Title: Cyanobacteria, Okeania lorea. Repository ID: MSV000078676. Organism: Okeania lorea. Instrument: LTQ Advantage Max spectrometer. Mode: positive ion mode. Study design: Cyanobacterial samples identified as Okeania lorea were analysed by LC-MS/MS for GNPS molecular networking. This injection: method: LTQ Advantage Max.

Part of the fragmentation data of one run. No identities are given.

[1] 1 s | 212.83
94.965, 54 | 108.901, 41 | 110.992, 12 | 117.006, 12 | 132.900, 7 | 138.035, 18 | 141.924, 37 | 145.004, 10 | 149.198, 20 | 152.908, 57 | 155.938, 9 | 157.130, 11 | 166.987, 32 | 168.912, 20 | 169.993, 19 | 170.957, 19 | 171.837, 21 | 177.080, 100 | 184.904, 12 | 189.777, 13 | 195.169, 97 | 201.120, 21.

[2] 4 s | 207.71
72.004, 7 | 88.890, 37 | 93.037, 31 | 94.955, 22 | 97.111, 15 | 104.994, 86 | 110.933, 43 | 119.132, 26 | 120.062, 28 | 123.862, 17 | 133.985, 6 | 147.104, 24 | 150.902, 58 | 152.063, 13 | 161.918, 24 | 163.060, 100 | 164.043, 35 | 166.147, 11 | 166.904, 48 | 179.870, 26 | 181.867, 12.

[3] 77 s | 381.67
195.020, 40 | 225.969, 17 | 250.734, 57 | 285.065, 19 | 313.757, 39 | 325.282, 100 | 330.339, 15 | 331.752, 36 | 335.222, 34 | 336.756, 40 | 342.830, 62 | 344.738, 17 | 359.848, 30 | 361.442, 65 | 362.325, 35 | 363.257, 61 | 364.399, 17 | 366.090, 56 | 371.672, 54 | 372.326, 63 | 375.282, 18 | 378.332, 83.

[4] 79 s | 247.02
142.985, 2 | 144.931, 2 | 146.103, 1 | 146.902, 3 | 160.873, 10 | 177.004, 2 | 182.922, 2 | 189.009, 100 | 200.992, 22 | 202.867, 3 | 204.085, 2 | 204.904, 7 | 205.898, 3 | 214.954, 2 | 226.089, 2 | 228.921, 8 | 230.878, 2 | 235.016, 5 | 236.033, 4 | 236.744, 4 | 238.118, 4 | 240.034, 4.

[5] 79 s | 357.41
156.103, 4 | 198.211, 3 | 210.108, 2 | 211.142, 2 | 212.088, 3 | 222.085, 3 | 223.098, 5 | 224.086, 7 | 225.215, 7 | 239.070, 5 | 242.147, 6 | 254.165, 100 | 255.135, 11 | 261.213, 3 | 267.056, 2 | 268.076, 8 | 282.835, 3 | 286.161, 9 | 293.265, 3 | 298.139, 12 | 339.090, 4 | 342.129, 4.

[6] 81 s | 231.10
83.886, 13 | 84.922, 2 | 125.877, 15 | 128.012, 2 | 129.939, 29 | 154.032, 7 | 163.064, 2 | 166.977, 100 | 171.924, 34 | 174.983, 2 | 180.960, 2 | 183.837, 2 | 187.096, 4 | 189.082, 6 | 198.944, 43 | 202.179, 2 | 202.864, 15 | 207.818, 2 | 212.997, 30 | 216.069, 17 | 219.999, 5 | 220.792, 16.

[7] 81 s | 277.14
135.000, 2 | 164.952, 4 | 165.940, 3 | 184.954, 3 | 186.936, 1 | 201.114, 1 | 213.119, 2 | 216.974, 4 | 218.126, 2 | 218.794, 4 | 230.167, 5 | 230.825, 44 | 233.179, 4 | 235.022, 1 | 236.740, 1 | 238.753, 2 | 245.053, 100 | 247.271, 2 | 247.996, 2 | 258.980, 34 | 262.298, 6.

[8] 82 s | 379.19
217.165, 1 | 222.116, 4 | 224.149, 1 | 265.982, 5 | 317.297, 2 | 319.078, 3 | 320.153, 1 | 333.049, 2 | 335.133, 10 | 341.088, 1 | 343.119, 3 | 347.157, 100 | 349.695, 1 | 350.932, 1 | 355.326, 2 | 361.070, 44.

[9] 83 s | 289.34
172.005, 3 | 186.115, 13 | 187.162, 2 | 197.142, 2 | 199.123, 3 | 200.151, 2 | 211.912, 5 | 221.165, 4 | 230.127, 91 | 231.037, 10 | 241.210, 1 | 243.174, 3 | 255.990, 2 | 257.067, 4 | 258.270, 1 | 260.971, 2 | 265.135, 4 | 265.791, 4 | 271.164, 13 | 272.112, 6 | 274.056, 100 | 275.107, 13.

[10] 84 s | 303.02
96.980, 15 | 101.880, 43 | 129.940, 65 | 131.974, 16 | 147.989, 83 | 179.985, 8 | 197.952, 8 | 198.852, 10 | 216.044, 28 | 242.953, 8 | 244.138, 82 | 244.986, 39 | 252.849, 11 | 257.316, 24 | 262.176, 12 | 262.945, 9 | 271.278, 71 | 278.811, 10 | 285.046, 100 | 288.240, 14 | 293.681, 8 | 297.328, 8.

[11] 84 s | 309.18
134.978, 6 | 196.948, 100 | 232.273, 2 | 240.007, 2 | 248.868, 3 | 258.028, 1 | 258.863, 1 | 262.894, 2 | 265.017, 1 | 272.993, 3 | 277.030, 28 | 281.174, 2 | 286.716, 2 | 288.850, 2 | 290.783, 13 | 292.065, 1 | 294.219, 3 | 298.811, 2 | 299.831, 3 | 302.896, 3 | 303.705, 2.

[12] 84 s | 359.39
224.217, 10 | 239.079, 10 | 242.936, 17 | 254.137, 35 | 255.171, 36 | 256.171, 63 | 263.189, 9 | 271.041, 30 | 291.154, 12 | 300.305, 16 | 300.922, 25 | 309.014, 19 | 313.006, 50 | 323.093, 16 | 327.185, 91 | 329.972, 16 | 330.748, 46 | 335.870, 13 | 340.911, 100 | 341.857, 10 | 343.843, 17 | 344.899, 9.

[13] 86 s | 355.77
189.006, 14 | 236.088, 10 | 239.002, 45 | 242.250, 19 | 249.955, 12 | 255.266, 19 | 263.029, 11 | 275.173, 15 | 280.321, 11 | 281.058, 26 | 287.154, 10 | 291.206, 13 | 293.141, 25 | 296.097, 13 | 297.964, 12 | 309.089, 9 | 319.009, 56 | 322.840, 10 | 327.796, 11 | 328.934, 9 | 337.135, 100 | 344.654, 12.

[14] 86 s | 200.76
59.983, 12 | 133.044, 6 | 139.072, 20 | 140.153, 15 | 150.814, 8 | 153.907, 9 | 159.984, 30 | 161.024, 13 | 169.107, 5 | 172.199, 16 | 173.199, 26 | 179.084, 7 | 180.144, 30 | 182.183, 20 | 182.900, 28 | 186.028, 42 | 186.821, 8 | 187.870, 18 | 189.111, 27 | 190.917, 11 | 192.126, 100 | 197.016, 7.

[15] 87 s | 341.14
134.913, 1 | 165.913, 1 | 166.955, 1 | 197.067, 11 | 229.110, 10 | 249.147, 6 | 266.888, 2 | 268.260, 1 | 276.998, 32 | 280.946, 2 | 283.060, 1 | 291.159, 3 | 298.278, 1 | 309.062, 100 | 312.667, 1 | 323.069, 13 | 325.335, 1.

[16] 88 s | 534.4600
415.897, 33 | 417.001, 51 | 417.891, 37 | 418.957, 43 | 463.886, 23 | 465.805, 48 | 473.796, 32 | 476.692, 57 | 488.043, 78 | 489.107, 25 | 491.791, 24 | 492.797, 55 | 498.043, 55 | 498.943, 31 | 502.006, 30 | 503.080, 59 | 505.118, 43 | 505.893, 87 | 506.688, 82 | 514.937, 25 | 516.173, 100 | 516.958, 68.

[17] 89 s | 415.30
248.821, 33 | 298.817, 27 | 330.851, 9 | 342.805, 14 | 356.961, 34 | 364.820, 49 | 368.321, 14 | 369.037, 34 | 371.215, 10 | 377.316, 10 | 378.883, 28 | 382.932, 100 | 385.093, 14 | 386.044, 37 | 386.677, 53 | 387.669, 10 | 391.295, 18 | 394.395, 29 | 396.020, 20 | 396.873, 44 | 400.714, 13 | 403.368, 16.

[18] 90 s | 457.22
313.129, 14 | 314.167, 8 | 315.284, 13 | 340.956, 15 | 355.368, 8 | 358.024, 6 | 358.693, 7 | 388.783, 8 | 397.078, 11 | 409.994, 6 | 411.099, 6 | 414.446, 9 | 416.803, 8 | 420.965, 9 | 425.152, 100 | 428.412, 29 | 429.214, 7 | 430.939, 7 | 439.148, 14 | 443.163, 12 | 447.528, 10 | 453.204, 6.

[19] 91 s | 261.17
96.872, 6 | 111.998, 7 | 112.920, 17 | 113.985, 6 | 158.934, 6 | 166.019, 5 | 174.945, 23 | 179.091, 5 | 186.944, 5 | 197.104, 84 | 203.000, 59 | 217.067, 9 | 225.184, 7 | 229.155, 100 | 231.087, 17 | 232.902, 40 | 237.950, 18 | 242.849, 76 | 246.173, 6 | 251.861, 14 | 253.968, 8 | 254.836, 6.

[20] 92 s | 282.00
135.935, 1 | 168.062, 2 | 178.085, 5 | 179.829, 2 | 194.136, 100 | 195.171, 13 | 213.779, 2 | 214.962, 2 | 221.773, 9 | 223.085, 2 | 224.007, 1 | 232.039, 4 | 238.078, 1 | 239.875, 2 | 250.105, 6 | 258.043, 7 | 258.747, 25 | 264.308, 2 | 266.788, 2 | 267.808, 1 | 268.803, 1.

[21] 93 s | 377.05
271.041, 3 | 298.900, 13 | 301.085, 4 | 316.128, 7 | 317.050, 37 | 318.982, 8 | 320.379, 3 | 327.226, 13 | 331.206, 23 | 334.793, 4 | 341.156, 16 | 345.061, 100 | 347.023, 5 | 349.108, 6 | 353.289, 5 | 354.202, 5 | 356.012, 6 | 358.287, 10 | 359.059, 73 | 360.350, 3 | 362.755, 16 | 368.135, 4.

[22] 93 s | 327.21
183.018, 25 | 196.970, 14 | 215.079, 100 | 232.813, 4 | 240.280, 9 | 249.087, 5 | 253.107, 5 | 257.019, 9 | 261.035, 4 | 262.826, 5 | 268.889, 6 | 277.113, 97 | 281.104, 37 | 284.881, 11 | 285.895, 4 | 290.850, 12 | 295.145, 67 | 296.818, 9 | 309.086, 93 | 313.159, 8 | 313.990, 5 | 317.734, 6.

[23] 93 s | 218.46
75.892, 2 | 83.887, 2 | 97.943, 2 | 129.011, 2 | 143.020, 2 | 158.155, 9 | 158.962, 5 | 162.077, 3 | 168.005, 30 | 169.049, 6 | 170.926, 3 | 172.181, 7 | 173.045, 5 | 176.175, 3 | 176.842, 10 | 182.178, 2 | 184.051, 1 | 186.081, 100 | 190.055, 10 | 200.028, 15 | 201.088, 6 | 204.854, 2.

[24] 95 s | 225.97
109.945, 2 | 123.005, 70 | 139.005, 1 | 140.070, 2 | 163.901, 2 | 165.889, 14 | 166.957, 20 | 180.146, 13 | 182.090, 100 | 184.093, 46 | 187.184, 2 | 187.994, 1 | 195.766, 2 | 197.886, 2 | 200.225, 2 | 201.155, 2 | 202.855, 3 | 204.964, 2 | 208.014, 46 | 210.059, 1 | 214.849, 2 | 215.768, 2.

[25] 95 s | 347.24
185.047, 6 | 202.901, 5 | 271.194, 7 | 275.122, 6 | 278.870, 5 | 283.056, 5 | 287.096, 8 | 288.109, 15 | 288.873, 6 | 300.757, 14 | 303.119, 20 | 304.261, 14 | 308.285, 7 | 311.198, 10 | 314.069, 6 | 315.225, 100 | 317.878, 7 | 318.882, 18 | 329.094, 81 | 331.976, 9 | 332.763, 14 | 345.716, 5.

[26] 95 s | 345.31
182.959, 2 | 199.132, 3 | 240.198, 2 | 242.205, 3 | 249.276, 3 | 257.114, 9 | 271.105, 4 | 274.252, 4 | 281.002, 5 | 284.920, 7 | 286.171, 100 | 287.189, 14 | 299.289, 5 | 301.286, 4 | 302.046, 2 | 302.731, 12 | 308.985, 6 | 313.180, 12 | 321.657, 2 | 327.077, 27 | 327.929, 3 | 330.355, 12.

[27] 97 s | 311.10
196.954, 14 | 199.126, 26 | 212.789, 46 | 229.944, 19 | 230.857, 26 | 239.054, 15 | 251.073, 9 | 252.087, 13 | 252.734, 32 | 256.315, 15 | 267.784, 11 | 275.149, 10 | 279.096, 46 | 281.785, 10 | 282.728, 23 | 287.117, 14 | 287.883, 10 | 293.223, 100 | 296.938, 19 | 299.058, 11 | 299.986, 10 | 302.112, 20.

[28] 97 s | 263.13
144.924, 3 | 177.021, 6 | 184.923, 2 | 188.957, 4 | 198.970, 8 | 203.106, 6 | 205.131, 19 | 217.036, 9 | 218.876, 5 | 220.817, 5 | 230.798, 100 | 234.770, 47 | 240.945, 2 | 245.019, 58 | 245.961, 2 | 246.905, 9 | 248.282, 24 | 250.264, 5 | 254.711, 6 | 257.946, 4 | 259.775, 5 | 260.994, 5.

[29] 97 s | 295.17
134.878, 70 | 138.942, 22 | 182.961, 40 | 199.959, 4 | 231.048, 2 | 237.059, 3 | 241.818, 3 | 248.949, 5 | 251.189, 3 | 252.141, 4 | 252.929, 4 | 263.042, 14 | 266.828, 5 | 270.104, 5 | 272.067, 5 | 273.252, 4 | 276.919, 100 | 278.174, 4 | 279.092, 7 | 282.894, 5 | 284.347, 4 | 286.100, 4.

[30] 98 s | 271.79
169.113, 18 | 171.127, 24 | 185.032, 45 | 201.073, 14 | 212.098, 33 | 213.117, 11 | 214.787, 7 | 227.104, 100 | 228.176, 76 | 234.039, 16 | 236.073, 7 | 243.902, 41 | 244.986, 11 | 245.815, 8 | 248.827, 65 | 249.915, 8 | 253.286, 21 | 254.077, 35 | 255.193, 18 | 256.179, 64 | 257.222, 12 | 270.151, 20.

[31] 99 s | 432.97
317.280, 40 | 319.171, 21 | 328.277, 43 | 329.188, 26 | 330.013, 40 | 344.343, 30 | 351.672, 20 | 354.779, 25 | 368.947, 36 | 373.156, 50 | 386.905, 88 | 387.971, 45 | 390.462, 35 | 397.372, 55 | 400.898, 81 | 403.462, 89 | 404.664, 96 | 412.990, 26 | 413.959, 100 | 414.874, 65 | 415.476, 22 | 422.296, 27.

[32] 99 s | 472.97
321.066, 26 | 328.346, 18 | 329.303, 47 | 357.073, 18 | 383.115, 20 | 404.866, 21 | 415.030, 50 | 426.878, 41 | 430.779, 25 | 434.847, 29 | 436.303, 22 | 437.048, 29 | 440.526, 36 | 441.371, 55 | 443.817, 24 | 445.426, 28 | 449.708, 39 | 452.519, 34 | 454.256, 63 | 455.079, 100 | 460.232, 19 | 462.552, 20.

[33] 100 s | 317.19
173.820, 5 | 228.217, 6 | 236.961, 4 | 247.748, 7 | 257.255, 21 | 258.263, 12 | 260.860, 6 | 270.193, 6 | 273.064, 4 | 276.725, 5 | 281.145, 13 | 285.151, 69 | 288.143, 12 | 288.994, 43 | 293.773, 11 | 296.284, 6 | 297.334, 6 | 298.119, 12 | 298.945, 100 | 299.919, 5 | 306.371, 7 | 308.095, 6.

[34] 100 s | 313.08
138.855, 7 | 149.070, 10 | 182.870, 45 | 196.932, 5 | 200.966, 72 | 205.158, 10 | 214.878, 10 | 236.802, 5 | 254.207, 60 | 255.095, 14 | 258.759, 7 | 263.226, 7 | 270.790, 6 | 276.874, 100 | 281.073, 75 | 284.690, 19 | 295.025, 95 | 298.043, 8 | 298.747, 18 | 301.750, 6 | 303.812, 8 | 304.976, 6.

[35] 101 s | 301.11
154.949, 3 | 157.103, 4 | 158.027, 4 | 185.090, 3 | 202.792, 5 | 241.150, 5 | 242.268, 4 | 269.071, 100 | 270.752, 4 | 272.825, 5 | 274.707, 4 | 275.798, 3 | 277.289, 4 | 277.980, 6 | 283.027, 65 | 285.244, 4 | 286.350, 6 | 286.987, 9 | 288.916, 3 | 290.746, 4 | 292.357, 3 | 299.187, 3.

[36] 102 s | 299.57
156.964, 3 | 197.061, 2 | 239.115, 14 | 240.095, 100 | 241.124, 14 | 242.060, 2 | 251.017, 2 | 253.277, 3 | 258.253, 2 | 267.112, 7 | 271.218, 2 | 272.116, 4 | 274.772, 2 | 275.857, 5 | 277.101, 2 | 280.970, 15 | 282.227, 7 | 283.976, 12 | 284.765, 6 | 288.073, 7 | 288.789, 2 | 289.707, 3.

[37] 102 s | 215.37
81.116, 1 | 98.916, 9 | 100.991, 1 | 115.936, 30 | 117.030, 2 | 127.080, 2 | 139.117, 1 | 144.145, 1 | 146.973, 1 | 154.938, 3 | 157.844, 13 | 158.961, 12 | 177.034, 2 | 182.983, 100 | 191.974, 2 | 193.799, 2 | 196.906, 23 | 197.882, 2 | 201.021, 2 | 202.192, 3 | 202.988, 2 | 206.023, 2.

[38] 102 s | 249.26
73.875, 6 | 85.007, 10 | 88.941, 7 | 136.009, 61 | 144.072, 20 | 146.873, 7 | 158.849, 11 | 175.958, 6 | 188.875, 43 | 191.077, 64 | 202.970, 23 | 205.869, 16 | 206.830, 29 | 210.875, 8 | 216.900, 8 | 218.142, 51 | 220.744, 100 | 225.165, 15 | 225.932, 17 | 226.738, 7 | 231.176, 60 | 240.925, 7.

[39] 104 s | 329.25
157.096, 12 | 207.056, 14 | 211.004, 9 | 217.062, 9 | 252.227, 18 | 259.214, 10 | 267.202, 22 | 269.146, 10 | 270.195, 90 | 271.260, 13 | 278.766, 13 | 283.007, 13 | 288.810, 14 | 290.870, 8 | 292.854, 9 | 297.023, 27 | 300.101, 50 | 300.752, 100 | 311.121, 54 | 313.253, 9 | 314.209, 12 | 315.012, 12.

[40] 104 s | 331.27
146.980, 5 | 166.910, 5 | 196.953, 4 | 228.030, 7 | 229.137, 5 | 252.737, 6 | 258.885, 5 | 271.074, 47 | 272.090, 32 | 273.089, 7 | 287.305, 4 | 295.073, 7 | 299.163, 100 | 300.161, 6 | 301.725, 8 | 302.852, 56 | 306.952, 4 | 307.860, 11 | 313.125, 40 | 315.991, 5 | 316.749, 16 | 321.741, 10.

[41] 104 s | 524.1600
347.276, 33 | 360.961, 29 | 398.004, 30 | 445.339, 19 | 465.950, 19 | 475.812, 27 | 477.880, 47 | 478.747, 23 | 481.703, 28 | 483.149, 23 | 483.890, 26 | 488.224, 31 | 490.713, 37 | 491.375, 100 | 492.346, 73 | 494.798, 27 | 497.181, 18 | 500.759, 60 | 505.289, 66 | 506.007, 70 | 507.876, 21 | 516.425, 23.

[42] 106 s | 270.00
137.176, 6 | 166.173, 9 | 175.874, 9 | 210.147, 40 | 211.062, 14 | 220.081, 6 | 224.020, 10 | 227.236, 89 | 228.790, 14 | 229.781, 8 | 234.252, 19 | 238.113, 16 | 241.258, 16 | 242.033, 17 | 243.799, 12 | 245.205, 9 | 250.995, 9 | 252.047, 100 | 257.945, 14 | 259.122, 9 | 260.062, 15 | 261.006, 42.

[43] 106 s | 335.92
188.160, 12 | 234.042, 46 | 256.112, 12 | 263.177, 31 | 272.748, 23 | 276.233, 26 | 278.136, 17 | 278.968, 12 | 285.989, 12 | 290.140, 28 | 295.887, 19 | 299.161, 17 | 300.221, 33 | 302.937, 15 | 306.346, 17 | 312.313, 24 | 313.008, 35 | 317.031, 100 | 318.034, 72 | 326.070, 22 | 330.692, 14 | 332.080, 13.

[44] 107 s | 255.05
96.984, 12 | 112.847, 26 | 117.124, 7 | 150.924, 11 | 152.936, 6 | 158.992, 6 | 167.950, 5 | 168.978, 7 | 178.032, 6 | 188.825, 13 | 194.959, 38 | 209.196, 5 | 218.888, 13 | 225.186, 12 | 233.288, 36 | 234.185, 9 | 234.792, 6 | 237.198, 36 | 240.050, 100 | 242.991, 8 | 245.031, 8 | 246.990, 6.

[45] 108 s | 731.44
563.515, 24 | 571.203, 28 | 583.951, 23 | 611.315, 28 | 615.833, 41 | 616.964, 26 | 621.643, 43 | 651.866, 29 | 670.652, 22 | 672.080, 31 | 685.067, 98 | 686.145, 77 | 693.061, 44 | 694.999, 100 | 695.859, 27 | 698.998, 60 | 702.426, 48 | 708.512, 33 | 711.848, 85 | 712.872, 95 | 714.099, 88 | 715.070, 33.

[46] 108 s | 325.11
179.979, 28 | 228.816, 9 | 241.000, 13 | 248.121, 22 | 260.943, 8 | 266.253, 100 | 268.284, 8 | 281.011, 11 | 281.734, 11 | 288.691, 20 | 292.992, 66 | 295.926, 15 | 296.735, 94 | 298.846, 11 | 301.728, 68 | 304.969, 9 | 307.066, 94 | 310.690, 17 | 314.149, 12 | 315.959, 15 | 316.843, 7 | 322.973, 8.

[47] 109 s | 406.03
156.815, 20 | 170.975, 8 | 174.877, 23 | 254.931, 100 | 268.294, 27 | 268.932, 49 | 286.032, 30 | 286.816, 90 | 317.144, 9 | 325.033, 8 | 342.182, 24 | 344.070, 9 | 347.650, 12 | 362.350, 16 | 371.331, 8 | 373.221, 16 | 374.044, 49 | 376.270, 8 | 383.966, 15 | 388.239, 36 | 389.144, 10 | 397.174, 9.

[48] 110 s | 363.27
144.016, 3 | 215.042, 8 | 228.118, 18 | 246.144, 41 | 247.121, 3 | 261.099, 8 | 265.100, 3 | 271.016, 6 | 299.095, 4 | 300.040, 3 | 302.869, 6 | 317.158, 3 | 318.955, 4 | 322.317, 3 | 331.081, 6 | 334.993, 6 | 336.200, 4 | 339.930, 6 | 345.083, 100 | 346.151, 4 | 348.069, 5 | 348.966, 3.

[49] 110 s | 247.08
135.977, 5 | 162.981, 12 | 165.088, 4 | 172.809, 6 | 174.196, 5 | 177.906, 6 | 188.234, 11 | 188.872, 79 | 191.106, 6 | 202.912, 5 | 204.173, 8 | 204.907, 12 | 215.083, 11 | 216.024, 5 | 218.220, 29 | 218.934, 79 | 223.965, 100 | 228.926, 28 | 231.097, 17 | 232.204, 9 | 238.760, 6 | 240.940, 21.

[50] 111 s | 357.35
130.061, 2 | 156.043, 3 | 198.064, 4 | 211.105, 2 | 212.094, 2 | 221.972, 2 | 223.111, 5 | 224.150, 6 | 225.150, 8 | 239.057, 4 | 241.918, 6 | 254.048, 100 | 255.121, 15 | 261.110, 2 | 268.199, 8 | 286.120, 10 | 293.149, 6 | 298.040, 14 | 325.150, 6 | 329.226, 2 | 339.136, 8 | 342.107, 4.

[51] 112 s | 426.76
309.719, 14 | 315.191, 17 | 336.651, 16 | 358.294, 22 | 380.174, 47 | 381.113, 33 | 383.324, 32 | 389.930, 19 | 393.882, 70 | 395.326, 51 | 396.426, 25 | 397.178, 15 | 397.796, 59 | 399.155, 14 | 403.145, 72 | 403.967, 21 | 404.780, 15 | 407.048, 21 | 408.151, 66 | 409.205, 100 | 417.201, 32 | 421.125, 25.

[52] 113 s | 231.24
71.889, 13 | 84.015, 5 | 85.870, 35 | 117.984, 2 | 125.929, 6 | 130.067, 13 | 131.934, 2 | 153.988, 4 | 162.877, 2 | 167.020, 100 | 171.934, 13 | 175.054, 3 | 185.060, 9 | 187.065, 2 | 199.099, 31 | 203.107, 16 | 207.795, 2 | 213.041, 30 | 216.059, 8 | 219.007, 3 | 225.200, 3 | 226.975, 2.

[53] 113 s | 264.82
116.128, 12 | 136.066, 15 | 149.816, 52 | 193.987, 24 | 205.078, 62 | 218.188, 55 | 219.076, 15 | 221.270, 27 | 224.762, 16 | 232.070, 27 | 233.051, 50 | 236.226, 21 | 236.945, 18 | 243.223, 18 | 246.070, 100 | 247.257, 46 | 250.105, 46 | 255.063, 65 | 255.927, 31 | 258.303, 30 | 259.317, 34 | 261.932, 13.

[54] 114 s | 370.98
255.113, 18 | 259.167, 21 | 260.248, 30 | 268.289, 20 | 292.998, 29 | 296.782, 22 | 307.051, 20 | 324.089, 18 | 324.900, 17 | 326.094, 24 | 329.938, 21 | 336.259, 23 | 338.117, 40 | 339.206, 100 | 340.354, 23 | 341.700, 30 | 348.166, 30 | 352.201, 40 | 353.132, 50 | 356.329, 25 | 361.212, 51 | 361.966, 49.

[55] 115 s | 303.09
96.918, 18 | 101.944, 33 | 130.034, 65 | 131.987, 11 | 148.036, 100 | 152.180, 10 | 180.049, 20 | 198.046, 15 | 198.868, 14 | 200.136, 13 | 213.005, 10 | 214.093, 17 | 216.079, 20 | 235.215, 10 | 243.293, 9 | 244.080, 66 | 257.047, 61 | 271.037, 12 | 273.748, 54 | 285.022, 49 | 288.226, 23 | 289.127, 10.

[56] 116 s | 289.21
144.191, 7 | 172.082, 2 | 174.951, 4 | 186.011, 15 | 212.119, 6 | 217.069, 3 | 221.073, 7 | 230.145, 75 | 231.202, 4 | 242.986, 6 | 257.228, 3 | 261.130, 2 | 265.030, 3 | 271.131, 15 | 272.124, 3 | 272.782, 3 | 274.116, 100 | 275.062, 15 | 276.759, 3 | 277.894, 3 | 285.799, 3 | 286.757, 2.

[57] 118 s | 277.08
134.064, 42 | 134.930, 24 | 164.969, 26 | 165.977, 12 | 177.212, 12 | 178.074, 11 | 190.838, 10 | 217.082, 20 | 231.032, 97 | 232.862, 22 | 235.191, 31 | 240.973, 18 | 243.891, 17 | 244.812, 77 | 248.251, 20 | 249.017, 29 | 255.003, 16 | 259.113, 100 | 262.328, 30 | 267.312, 17 | 270.966, 35 | 274.832, 19.

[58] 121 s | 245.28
127.930, 1 | 130.133, 2 | 142.962, 2 | 174.092, 2 | 174.795, 2 | 186.014, 12 | 188.857, 4 | 197.067, 2 | 199.094, 2 | 199.768, 2 | 202.781, 15 | 208.959, 3 | 216.085, 5 | 216.988, 18 | 221.130, 14 | 221.799, 100 | 222.841, 6 | 227.122, 14 | 230.034, 8 | 231.775, 2 | 232.744, 1 | 237.985, 2.

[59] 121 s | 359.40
205.975, 17 | 226.982, 12 | 238.007, 13 | 242.832, 10 | 254.238, 20 | 256.276, 34 | 272.191, 11 | 298.144, 11 | 301.134, 15 | 313.090, 24 | 315.012, 13 | 326.984, 51 | 327.990, 14 | 335.660, 16 | 339.162, 14 | 341.065, 100 | 341.973, 12 | 343.654, 16 | 344.361, 15 | 348.402, 24 | 350.165, 18 | 350.843, 13.

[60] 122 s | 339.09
195.029, 13 | 224.958, 14 | 226.952, 46 | 227.867, 16 | 259.038, 26 | 261.197, 38 | 270.744, 11 | 293.000, 100 | 295.040, 12 | 298.798, 20 | 303.120, 18 | 307.212, 26 | 309.086, 46 | 310.156, 44 | 310.824, 63 | 315.044, 20 | 315.915, 28 | 318.819, 12 | 320.758, 84 | 323.956, 19 | 324.831, 19 | 329.401, 20.

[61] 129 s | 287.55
115.991, 9 | 130.089, 100 | 131.045, 4 | 144.051, 7 | 181.911, 6 | 184.134, 5 | 189.105, 9 | 189.829, 4 | 219.109, 4 | 224.899, 6 | 228.182, 54 | 229.123, 6 | 255.073, 6 | 263.005, 10 | 263.758, 10 | 268.138, 6 | 269.156, 23 | 270.172, 21 | 274.323, 4 | 276.870, 5 | 278.920, 6 | 285.687, 5.

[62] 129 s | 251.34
96.921, 3 | 137.084, 27 | 137.928, 8 | 142.890, 7 | 164.141, 4 | 186.952, 3 | 191.009, 8 | 192.830, 5 | 205.160, 31 | 214.806, 9 | 218.867, 7 | 222.200, 15 | 222.916, 100 | 223.873, 30 | 230.166, 4 | 233.040, 60 | 234.146, 12 | 236.975, 7 | 239.741, 10 | 240.743, 22 | 241.819, 90 | 246.897, 7.

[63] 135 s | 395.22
136.915, 13 | 270.934, 18 | 280.957, 22 | 288.949, 45 | 328.804, 13 | 337.249, 12 | 343.992, 17 | 348.734, 39 | 350.870, 15 | 354.971, 15 | 357.102, 13 | 358.951, 20 | 363.171, 100 | 365.858, 21 | 366.725, 56 | 368.344, 38 | 371.762, 14 | 375.123, 15 | 376.131, 20 | 377.069, 69 | 379.754, 14 | 383.225, 13.
